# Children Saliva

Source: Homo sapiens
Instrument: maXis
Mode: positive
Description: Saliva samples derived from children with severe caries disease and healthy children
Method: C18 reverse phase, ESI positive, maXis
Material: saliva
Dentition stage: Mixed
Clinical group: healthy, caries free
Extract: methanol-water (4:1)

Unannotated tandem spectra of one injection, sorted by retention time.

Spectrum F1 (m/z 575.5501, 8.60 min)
95.0838,3
121.9998,3
123.1188,19
166.0850,4
210.1444,5
218.1243,5
319.2263,3
434.4085,6
436.4120,8
460.4621,4
484.4456,5
500.4414,14
501.4688,6
502.4583,24
503.4960,7
513.3648,4
537.4514,4
565.5091,4
572.0754,3
573.4301,5
573.5347,38
575.5504,100

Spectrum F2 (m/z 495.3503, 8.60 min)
105.0682,19
125.1297,16
135.1172,17
233.2285,17
237.1292,100
239.1229,14
241.0029,15
248.1424,16
254.2188,15
309.1409,22
310.1573,16
327.1707,16
363.7979,20
432.8201,16
449.4049,15
457.3326,25
460.4036,15
461.4339,16
475.3912,25
475.4557,21
493.3907,35
495.3501,62

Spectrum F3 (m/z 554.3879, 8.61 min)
99.0832,13
105.0768,13
110.1040,13
123.0770,14
129.0877,12
149.0734,15
170.1633,22
179.0023,13
237.1307,87
258.2180,13
282.2802,17
309.1503,22
353.2758,30
489.4547,13
495.3467,46
496.3542,19
519.4199,22
535.4339,100
536.4301,48
537.4548,13
551.5040,20
554.3848,26

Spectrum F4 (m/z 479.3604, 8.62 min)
125.1351,18
145.0999,16
159.1228,13
179.0761,17
183.1765,14
239.1572,33
240.1457,14
254.0558,20
293.1591,25
307.2210,15
347.3357,14
352.2936,15
353.2112,14
358.9086,14
383.3595,16
403.4022,18
429.3343,16
445.3870,14
445.4572,25
477.3333,18
477.3676,19
479.3553,100

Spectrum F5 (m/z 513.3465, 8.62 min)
123.1159,17
126.0894,14
220.8598,12
230.0903,12
289.1032,44
291.0645,10
300.0994,10
329.1743,20
345.1591,39
346.1656,10
401.2184,85
401.2596,11
402.2227,37
436.3858,10
454.3369,11
457.2876,100
458.2945,44
471.3203,10
476.5034,10
495.3344,11
511.3438,33
513.3513,75

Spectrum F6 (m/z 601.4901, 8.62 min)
111.1167,10
175.1481,13
179.0016,11
181.1632,11
183.9949,14
194.9966,11
210.9915,10
222.0109,11
223.0658,13
267.0036,12
277.2489,15
308.2467,10
321.2512,11
352.1252,11
401.4155,15
519.3804,10
535.4398,11
559.4675,11
599.2466,10
599.4449,20
599.5740,18
601.4937,100

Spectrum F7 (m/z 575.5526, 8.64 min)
102.9760,4
123.1182,15
251.0443,4
289.0941,3
307.1095,4
312.2534,3
363.1753,3
403.2060,3
436.4089,3
475.3103,6
500.4462,16
502.4573,6
513.3457,5
514.3618,6
515.3270,9
517.3466,5
535.3309,5
536.3373,4
558.4866,8
573.4838,6
573.5345,39
575.5482,100

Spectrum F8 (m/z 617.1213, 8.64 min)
117.0913,5
179.0064,4
193.0167,4
225.0497,4
266.0090,5
268.9888,5
283.0521,7
284.0480,4
298.0819,7
299.0772,10
305.1735,4
355.0851,4
357.0717,5
374.0983,4
456.3695,4
597.1385,6
613.4810,5
613.6022,4
615.4197,5
615.4604,4
615.5793,4
617.1188,100

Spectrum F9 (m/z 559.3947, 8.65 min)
109.1029,10
137.0605,10
195.1301,10
240.1947,9
253.1448,9
307.1156,9
317.1305,43
318.1372,9
347.1442,9
373.1910,52
429.2558,99
430.2588,19
485.3131,42
486.3253,13
486.4035,10
486.4406,17
517.3395,11
541.3793,100
542.3771,11
557.1595,14
557.4960,12
559.3868,15

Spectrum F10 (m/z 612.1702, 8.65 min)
207.0320,38
223.0665,55
225.0450,28
265.0176,34
281.0475,57
282.0516,39
283.0503,21
285.0026,16
297.0813,84
298.0925,17
299.0622,100
300.0645,54
322.0771,17
355.0703,59
356.0709,32
357.0699,24
371.0975,39
373.0871,18
401.9753,13
477.4953,14
596.1438,17
612.1702,41

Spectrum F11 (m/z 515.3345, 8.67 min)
89.9984,3
120.9932,4
123.1165,3
124.1220,3
179.0701,3
207.2082,3
231.0697,3
243.1511,3
251.0484,10
273.0735,3
307.1110,9
363.1724,11
366.1573,2
403.2006,3
413.3763,3
419.2375,6
434.4175,3
475.2990,8
476.2933,3
498.4243,3
513.4020,6
515.3354,100

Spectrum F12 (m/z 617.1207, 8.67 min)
101.0740,9
124.0941,6
193.0207,6
213.0027,7
270.0424,6
299.0634,6
300.0745,7
328.1633,5
357.0648,6
358.2813,6
371.1064,6
436.9852,5
533.3992,5
543.4865,5
544.5209,5
597.4926,6
614.4658,5
615.4599,8
615.5020,8
615.5663,5
615.6102,6
617.1202,100

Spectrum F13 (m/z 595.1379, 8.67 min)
122.9902,15
125.0853,14
140.9983,18
208.1182,13
223.0647,43
225.0448,25
249.9825,19
281.0497,25
282.0561,14
283.0252,15
285.0031,12
297.0836,87
298.0783,16
299.0605,46
311.3277,17
327.3396,16
355.0712,100
356.0679,36
357.0766,16
371.1011,14
512.7839,14
593.3855,18

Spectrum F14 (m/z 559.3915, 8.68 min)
152.0786,15
153.0520,23
163.1519,19
209.1848,15
235.2442,15
249.1538,19
251.0486,17
303.1972,14
317.1223,27
374.1956,15
429.2619,26
429.3244,16
430.3592,19
443.3587,14
485.3187,24
486.4372,30
497.4077,22
500.4283,14
541.3791,100
542.3865,37
557.4632,26
559.3915,14

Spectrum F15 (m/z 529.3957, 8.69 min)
95.0859,19
97.1003,27
101.0582,18
105.0011,37
109.0988,24
137.0887,17
140.0853,18
179.0078,16
193.0175,20
194.0267,20
207.1722,19
209.0490,19
221.1700,22
227.0162,19
280.2567,16
345.2112,22
346.2311,22
363.2278,25
471.3672,27
487.3333,19
527.4674,31
529.3915,100

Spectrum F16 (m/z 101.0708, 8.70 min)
100.1158,12
100.5085,13
101.0704,100

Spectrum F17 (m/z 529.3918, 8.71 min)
97.1007,38
104.9982,14
105.0218,15
111.1193,31
120.9963,27
123.1190,29
129.0362,15
158.0306,15
165.1650,49
183.1722,16
200.1229,17
274.1858,15
282.2482,15
329.1779,26
344.2165,19
418.2045,19
440.3348,20
508.4532,15
513.4033,24
526.3956,18
527.4399,25
529.3965,100

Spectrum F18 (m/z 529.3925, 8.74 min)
85.0984,26
95.0830,34
105.0091,35
125.1048,34
125.1366,27
129.0366,25
141.0889,24
159.0122,28
218.0382,26
241.2155,43
251.1543,23
325.1799,24
346.2119,34
359.1787,34
363.2952,26
415.2343,37
417.2390,31
471.2955,24
472.3113,29
527.3729,73
527.4339,100
529.3934,98

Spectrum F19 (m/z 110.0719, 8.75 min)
93.0424,21
110.0702,100

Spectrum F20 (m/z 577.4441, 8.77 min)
108.0930,4
123.1159,5
125.0826,4
251.0404,4
307.1117,10
321.2488,8
363.1703,12
364.1865,5
419.2266,8
436.4140,5
454.3623,4
475.2926,10
502.4598,13
503.4790,4
520.3547,14
531.3928,4
558.4630,10
559.4645,4
574.5380,5
575.4235,6
575.5566,57
577.4452,100

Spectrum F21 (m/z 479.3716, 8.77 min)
125.1377,19
159.0211,50
171.0285,17
215.0824,100
216.0847,21
251.0483,19
252.0494,33
271.1450,53
272.1430,16
307.1104,25
363.1876,17
364.1754,36
365.1769,25
421.2557,17
423.3418,20
423.3986,23
439.3242,57
440.3369,39
461.3228,17
476.3016,40
477.3030,16
479.3666,94

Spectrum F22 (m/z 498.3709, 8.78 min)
92.0550,2
127.0366,2
159.0201,41
160.0213,5
215.0826,100
216.0856,11
229.0965,2
233.0892,2
256.1073,7
271.1462,74
272.1492,8
273.1517,2
289.1616,2
312.1721,2
383.2687,3
439.3340,63
440.3383,25
441.3389,2
453.3388,2
461.3250,2
475.3985,3
476.4058,3

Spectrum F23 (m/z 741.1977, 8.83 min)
147.0632,45
149.0465,37
221.0801,27
239.0941,30
281.0473,41
283.0246,20
299.0617,100
301.0637,19
324.9886,22
326.9619,32
341.0135,51
344.9763,41
355.0668,21
359.0251,28
415.0392,43
429.0833,56
430.0992,35
431.0923,21
433.2799,19
503.1097,58
504.1091,53
505.1049,35

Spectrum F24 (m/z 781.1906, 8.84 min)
115.0824,10
187.1091,10
207.0321,11
225.0698,10
273.1842,16
283.0464,27
299.0738,25
300.0627,10
327.9920,11
345.0128,10
373.0864,16
431.1064,10
446.1162,14
447.1310,10
483.2642,12
505.1002,12
539.5221,11
581.4274,13
694.0077,13
764.4899,10
777.7542,12
781.1854,100

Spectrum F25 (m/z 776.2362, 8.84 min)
85.0995,21
165.1651,20
219.0635,22
223.0655,41
266.9922,22
281.0519,41
297.0875,31
341.0063,23
355.0707,75
356.0772,28
360.1624,24
371.1023,100
372.1068,34
389.1049,24
429.0925,33
429.9443,23
445.1242,44
447.1259,32
503.1093,50
693.9885,36
732.4948,23
776.2360,31

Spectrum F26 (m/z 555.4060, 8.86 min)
114.0941,4
161.1315,4
235.2335,5
281.0539,4
281.2508,4
299.2338,5
342.1744,4
353.2162,5
356.2882,4
385.1993,11
387.2246,4
447.2714,5
463.3569,4
503.3268,5
509.3791,13
510.4008,5
521.4513,4
537.4670,6
552.5326,5
553.3909,7
553.4590,6
555.4056,100

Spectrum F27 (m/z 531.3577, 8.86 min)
109.1036,13
127.1116,12
155.0326,7
189.1200,6
227.0244,7
255.2773,8
268.2702,8
285.1854,7
313.2287,8
323.0999,8
363.1680,19
363.2241,25
399.3229,9
473.3265,8
474.4233,8
492.3745,11
510.2900,8
529.3781,10
529.4167,12
529.4553,25
529.5051,9
531.3611,100

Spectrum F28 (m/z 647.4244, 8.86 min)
98.9920,4
123.0896,3
177.0453,8
291.0755,8
295.0876,3
329.1710,4
345.1676,7
367.1031,16
379.3050,4
385.2093,3
389.3360,3
423.1696,8
424.1789,3
479.2385,10
479.3643,4
480.2381,5
535.2979,9
591.3540,4
604.4733,4
611.5293,4
645.4803,5
647.4222,100

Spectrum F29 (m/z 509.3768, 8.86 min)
123.1172,12
135.0200,22
139.1673,12
165.1625,12
167.0633,10
193.2034,11
207.1283,11
239.1157,11
263.2681,10
285.0224,11
285.1253,18
323.1766,11
341.1867,24
458.5197,11
465.3290,10
469.3030,13
469.3657,14
489.4612,18
507.3843,18
507.4421,19
507.4669,18
509.3776,100

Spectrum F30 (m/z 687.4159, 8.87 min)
81.0299,9
115.1097,4
117.0906,5
173.1709,5
207.0316,7
214.1490,10
233.1735,5
243.2141,4
247.0963,5
251.2131,4
266.9999,5
267.2019,4
281.0466,5
314.1773,5
338.2390,5
424.1794,6
471.2315,4
512.2651,4
645.3809,7
678.4727,5
684.2132,11
687.4120,100

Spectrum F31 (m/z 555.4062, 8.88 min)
229.0423,24
239.1986,20
257.2043,15
261.0783,18
281.1706,15
286.1544,20
286.2470,38
314.2750,14
330.2177,15
332.9769,15
355.0631,15
493.4097,19
518.4471,20
537.4610,19
538.4327,20
552.3735,16
552.4585,17
552.5015,14
552.5610,18
553.3329,20
553.3828,33
555.4060,100

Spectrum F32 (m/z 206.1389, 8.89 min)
76.0742,89
129.0346,100
163.0994,21
189.1680,76

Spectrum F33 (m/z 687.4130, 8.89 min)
109.1004,10
117.1008,15
158.1178,11
228.1798,9
231.1892,13
233.1743,21
239.0951,10
240.1769,10
243.1729,14
321.3155,12
352.3507,11
357.0545,12
427.3111,11
429.0801,9
437.2207,15
488.2296,12
629.4815,9
633.3488,20
677.5345,13
684.6028,10
685.4199,14
687.4113,100

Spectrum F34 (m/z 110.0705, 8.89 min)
109.0183,15
109.0754,28
110.0709,100

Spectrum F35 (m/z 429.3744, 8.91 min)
123.1142,29
137.1102,66
163.1091,32
165.0909,48
166.0918,31
177.1617,30
188.1258,32
191.1071,37
193.1947,30
203.1273,59
204.1332,36
221.2228,33
301.2919,36
309.2519,31
329.3191,38
346.3591,34
382.1873,42
411.3598,79
413.3777,100
415.0487,43
415.1556,88
427.3530,97

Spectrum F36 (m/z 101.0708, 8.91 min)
100.0724,18
101.0721,100

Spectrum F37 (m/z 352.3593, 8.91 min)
103.0743,12
111.1178,13
111.1415,14
135.1186,17
161.1329,11
167.1778,11
207.1013,16
310.3391,15
350.3074,6
352.3547,100

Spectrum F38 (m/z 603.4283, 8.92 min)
127.0412,17
177.0878,9
179.0042,6
180.0003,5
207.1018,12
241.2153,6
259.2275,11
274.1870,5
283.1485,5
313.2366,23
345.2112,27
346.2169,7
363.1666,5
417.2290,7
419.2954,6
475.2990,11
528.4929,6
569.4626,8
601.3988,7
601.4835,42
601.5660,38
603.4333,100

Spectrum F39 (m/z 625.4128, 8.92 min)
163.0708,3
239.1540,3
250.8922,3
266.9260,5
313.1813,7
335.2175,56
336.2212,3
373.2006,3
376.2463,3
385.2034,24
386.2024,3
387.1960,3
433.3458,4
479.0234,3
497.2747,11
567.3204,6
591.4763,3
622.0236,8
623.0059,3
623.0421,5
623.3901,8
625.4110,100

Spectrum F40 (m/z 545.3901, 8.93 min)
77.0051,32
97.1018,33
119.0862,24
124.0848,46
125.1150,28
149.1369,39
163.0059,24
167.1613,25
237.2154,26
255.1595,27
255.2124,27
258.2184,27
270.1241,28
280.2011,33
289.1790,49
290.1790,30
373.1671,25
486.3232,37
525.3470,27
542.3840,34
543.3882,57
545.3926,100

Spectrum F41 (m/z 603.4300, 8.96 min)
101.0719,7
138.1345,9
179.0017,37
194.9969,11
196.9728,7
213.0064,26
228.9942,11
313.2394,17
363.1716,7
403.3100,8
419.2332,9
528.4819,8
529.3854,8
542.3818,10
564.3677,13
567.5667,11
569.4459,8
600.4197,8
600.5462,7
601.3044,8
601.4861,100
601.5694,18

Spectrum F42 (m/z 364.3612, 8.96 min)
95.0879,40
111.1198,25
122.0924,48
178.1709,32
189.0108,42
225.0478,12
257.2217,25
265.2558,24
323.2324,31
344.3349,17
349.3398,35
364.3596,100

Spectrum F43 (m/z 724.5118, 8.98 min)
381.1219,9
382.1326,8
399.1352,12
437.1845,17
439.1936,13
493.2476,31
494.2597,11
495.2531,14
511.2615,21
549.3074,28
550.3102,12
567.3147,23
568.3270,11
605.3768,27
606.3790,12
623.3799,39
661.4378,19
662.4335,12
679.4447,100
680.4474,41
681.4602,9
724.5024,73

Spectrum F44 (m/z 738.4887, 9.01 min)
251.0484,5
327.0767,13
328.0740,5
381.1254,20
383.1384,18
384.1423,9
437.1892,17
439.2017,25
455.1951,7
495.2495,8
511.2653,24
512.2676,9
530.2729,6
549.3035,6
567.3209,30
568.3251,16
605.3746,6
623.3887,34
661.4409,7
679.4473,100
680.4490,32
681.4534,18

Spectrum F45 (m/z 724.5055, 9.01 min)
382.1291,21
437.1851,18
443.3058,15
493.2457,34
494.2571,20
496.2520,13
511.2659,30
512.2624,15
549.3188,27
554.3821,19
567.3132,48
568.3269,34
605.3746,28
607.4036,14
623.3855,37
624.3755,19
661.4326,30
662.4322,13
662.4601,13
679.4512,67
680.4552,41
724.5044,100

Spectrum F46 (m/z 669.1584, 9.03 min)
207.0306,24
223.0645,14
225.0427,23
265.0237,9
266.9964,35
281.0497,21
285.0089,37
286.0029,11
297.0815,23
298.0948,11
299.0625,22
313.1853,9
341.0251,15
355.0696,48
356.0686,16
357.0663,23
371.0989,100
372.0991,28
373.1070,21
429.0951,14
430.0851,12
431.0942,11

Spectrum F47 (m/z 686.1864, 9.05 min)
207.0279,20
223.0619,53
224.0646,23
225.0423,21
248.9968,15
265.0182,11
267.0000,19
281.0528,34
282.0508,11
297.0844,21
299.0586,39
341.0124,20
355.0703,100
356.0673,21
357.0664,14
371.1047,50
372.1111,38
373.0839,28
429.0836,23
447.0987,17
654.5455,11
686.1900,34

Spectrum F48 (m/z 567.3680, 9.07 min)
150.1317,7
163.0753,5
201.1848,9
203.0352,5
253.1402,7
279.1889,5
282.2776,29
283.2757,13
284.2906,6
298.2384,5
299.3017,6
308.2498,5
310.2375,5
310.3114,35
311.3120,16
327.3340,12
450.4256,5
467.4004,7
494.4602,7
564.3843,6
565.5654,55
567.3684,100

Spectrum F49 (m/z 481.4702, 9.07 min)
99.0853,12
141.1625,10
184.1204,13
198.1884,11
203.1806,13
215.0922,11
225.2320,17
226.2152,62
227.2153,10
227.2362,12
243.2463,16
281.3010,12
282.2762,60
283.2737,12
283.2960,12
299.3001,17
310.3157,14
328.3406,12
384.3618,13
479.3282,12
479.3624,13
481.4698,100

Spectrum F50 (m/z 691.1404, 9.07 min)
109.0977,9
183.1401,12
225.0416,14
296.0540,9
301.0570,11
310.3106,10
325.2934,8
341.0276,9
354.0496,8
357.0709,16
358.0627,8
372.1138,9
415.3221,9
487.4701,8
525.2477,8
554.3713,15
639.3210,10
688.4978,8
689.1705,14
689.4922,27
689.6053,10
691.1457,100

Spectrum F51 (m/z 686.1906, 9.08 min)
187.1035,26
223.0578,58
224.0634,23
266.9908,35
281.0569,25
282.0479,28
302.0673,31
315.2531,28
320.7423,23
335.2279,31
355.0750,100
356.0726,100
371.1057,39
373.0445,39
429.0676,23
432.0815,32
456.3295,32
482.3922,32
569.2900,35
639.3875,23
643.3846,27
645.5727,34

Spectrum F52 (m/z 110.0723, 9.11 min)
98.5102,17
110.0701,100

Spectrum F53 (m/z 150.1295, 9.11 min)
82.9412,53
107.0606,100
110.0812,50

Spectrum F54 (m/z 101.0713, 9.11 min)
101.0706,100
101.1005,25

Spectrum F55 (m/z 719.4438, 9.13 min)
122.0928,14
151.1172,15
172.0800,15
191.0913,22
192.1125,17
245.1465,13
325.2091,25
341.1255,19
441.2070,20
461.3454,13
484.2219,15
494.2779,16
497.2846,36
498.2749,19
536.4257,14
661.3608,16
677.4180,20
702.4093,21
717.4173,21
717.5784,20
717.6954,15
719.4387,100

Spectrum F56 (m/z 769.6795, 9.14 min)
164.9828,5
165.9839,7
179.0030,23
179.1809,4
179.9999,6
187.0179,7
196.9764,6
197.0046,10
210.9858,5
211.9889,4
214.9860,6
226.1311,6
228.9951,4
236.1750,6
238.2179,5
283.1552,7
285.0805,4
435.2800,8
513.3681,4
601.5582,5
737.5051,4
769.6688,100

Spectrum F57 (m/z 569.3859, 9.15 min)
104.9986,7
110.0712,10
125.0840,8
179.1403,13
255.1600,11
283.2852,15
284.2784,8
290.8006,8
298.2393,8
312.3166,9
313.1791,10
337.3445,8
361.1526,7
379.2982,8
401.1948,7
513.3549,11
526.4245,7
566.3498,11
566.5661,14
567.4143,31
567.5654,7
569.3834,100

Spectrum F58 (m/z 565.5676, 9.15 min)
80.9459,16
127.1427,17
193.0191,14
239.2330,29
281.2978,21
282.2766,79
283.2797,28
289.1907,12
299.3008,17
300.2913,15
309.3266,31
310.3105,98
313.1877,29
329.3554,12
379.1604,16
379.2056,14
475.4451,12
502.4585,12
563.1044,13
563.5221,13
563.5650,14
565.5616,100

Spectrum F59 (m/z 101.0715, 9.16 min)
82.9398,16
101.0702,100

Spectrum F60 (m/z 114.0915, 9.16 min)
86.0966,10
114.0908,100
